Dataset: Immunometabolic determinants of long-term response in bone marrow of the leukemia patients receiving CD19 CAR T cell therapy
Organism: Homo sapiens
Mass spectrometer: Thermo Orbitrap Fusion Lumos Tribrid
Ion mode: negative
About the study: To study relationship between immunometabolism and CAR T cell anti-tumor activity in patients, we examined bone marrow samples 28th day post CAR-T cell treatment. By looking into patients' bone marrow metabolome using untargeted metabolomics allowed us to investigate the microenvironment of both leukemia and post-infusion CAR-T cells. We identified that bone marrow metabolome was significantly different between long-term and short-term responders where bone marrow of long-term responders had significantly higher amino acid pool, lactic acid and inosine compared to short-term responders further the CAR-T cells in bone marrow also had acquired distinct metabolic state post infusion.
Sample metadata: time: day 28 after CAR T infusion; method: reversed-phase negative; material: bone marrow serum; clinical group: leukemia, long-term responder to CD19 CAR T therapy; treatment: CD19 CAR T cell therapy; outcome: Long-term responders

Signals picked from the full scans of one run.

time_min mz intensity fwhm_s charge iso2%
8.63 276.9915 1.2e6 52 - -
8.63 349.0115 1.1e6 74 - -
8.63 419.2292 1.1e6 2 - -
8.63 333.0178 1.0e6 57 - -
8.63 317.0797 9.2e5 3 - -
8.63 445.0312 9.0e5 67 - -
8.63 262.9946 8.5e5 60 - -
8.63 937.2659 8.3e5 2 - -
8.63 353.0239 8.2e5 67 - -
8.63 413.0246 8.1e5 75 - -
8.63 596.2752 8.1e5 7 1 -
8.63 289.0107 7.5e5 77 - -
8.63 178.2971 7.4e5 3 - -
8.63 643.1645 6.8e5 3 - -
8.63 441.0213 6.4e5 7 - -
8.63 493.2445 5.9e5 2 - -
8.63 427.0411 5.9e5 19 - -
8.63 257.0039 5.4e5 79 - -
8.63 398.0231 5.4e5 3 - -
8.63 459.0479 5.3e5 4 - -
8.63 363.0272 5.1e5 90 - -
8.63 285.0164 4.9e5 54 - -
8.63 297.0169 4.8e5 43 - -
8.63 927.3122 4.4e5 2 - -
8.63 134.8946 4.4e5 3 - -
8.63 249.0158 4.0e5 36 - -
8.63 260.9793 3.7e5 28 - -
8.63 367.0396 3.6e5 53 - -
8.63 162.9988 3.4e5 4 - -
8.63 822.4537 3.4e5 4 - -
8.63 299.0326 3.3e5 22 - -
8.63 295.0199 3.2e5 66 - -
8.63 357.0365 3.1e5 27 - -
8.63 275.0129 3.1e5 65 - -
8.63 221.0038 3.0e5 58 - -
8.63 337.1426 2.9e5 3 - -
8.63 491.0542 2.7e5 4 - -
8.63 487.0421 2.6e5 29 - -
8.63 411.1850 2.5e5 3 - -
8.63 377.0439 2.5e5 36 - -
8.63 140.9959 2.4e5 32 - -
8.63 437.0448 2.3e5 17 - -
8.63 475.0420 2.1e5 8 - -
8.64 283.0008 1.2e6 43 - -
8.64 250.9948 7.7e5 51 - -
8.64 796.4391 6.8e5 4 1 -
8.64 595.2895 5.8e5 18 - -
8.64 474.0290 3.4e5 5 - -
8.64 289.0284 2.8e5 28 - -
8.64 271.0197 2.8e5 57 - -
8.64 267.0259 2.4e5 32 - -
8.64 193.0086 2.0e5 22 - -
8.65 193.0870 1.3e6 3 - -
8.66 496.3045 8.0e5 3 - -
8.66 499.2185 7.0e5 2 - -
8.66 471.2603 6.4e5 2 - -
8.66 335.0335 4.1e5 53 - -
8.67 611.3804 1.3e6 3 1 -
8.67 285.2070 7.3e5 5 - -
8.67 589.3016 6.0e5 5 - -
8.68 505.2080 9.9e5 2 - -
8.68 287.0125 8.7e5 36 - -
8.68 313.1196 8.7e5 2 - -
8.69 185.1183 1.1e6 7 - -
8.69 265.1440 8.0e5 2 - -
8.69 180.9734 3.0e5 22 - -
8.70 445.2447 1.3e6 4 1 -
8.70 369.1740 5.5e5 5 - -
8.70 623.3445 4.2e5 8 - -
8.70 162.9825 2.6e5 4 - -
8.71 236.9793 9.3e5 4 - -
8.71 647.3420 8.9e5 3 - -
8.71 530.3006 5.2e5 11 - -
8.71 208.9843 3.7e5 9 - -
8.71 207.9311 2.9e5 21 - -
8.71 252.9742 2.5e5 3 - -
8.71 513.2707 2.2e5 2 - -
8.72 258.9812 1.4e6 5 - -
8.72 337.0293 1.3e6 38 - -
8.72 329.2335 1.3e6 2 - -
8.72 303.0073 8.5e5 60 - -
8.72 295.1317 7.1e5 5 - -
8.72 489.2708 6.3e5 3 - -
8.72 608.3191 4.6e5 34 - -
8.72 233.0208 2.9e5 4 - -
8.72 213.0145 2.5e5 28 - -
8.73 361.0103 1.2e6 54 - -
8.73 620.3445 8.9e5 3 - -
8.73 613.3012 7.8e5 2 - -
8.73 224.9961 7.4e5 41 - -
8.73 277.0100 5.5e5 54 - -
8.73 565.3266 5.0e5 3 - -
8.73 261.0156 4.6e5 47 - -
8.73 198.9989 3.6e5 38 - -
8.73 553.0331 2.0e5 4 - -
8.74 407.2806 1.0e6 2 - -
8.74 537.2709 5.9e5 4 - -
8.74 301.2022 2.9e5 5 - -
8.74 491.0539 2.1e5 3 - -
8.74 259.0190 2.1e5 9 - -
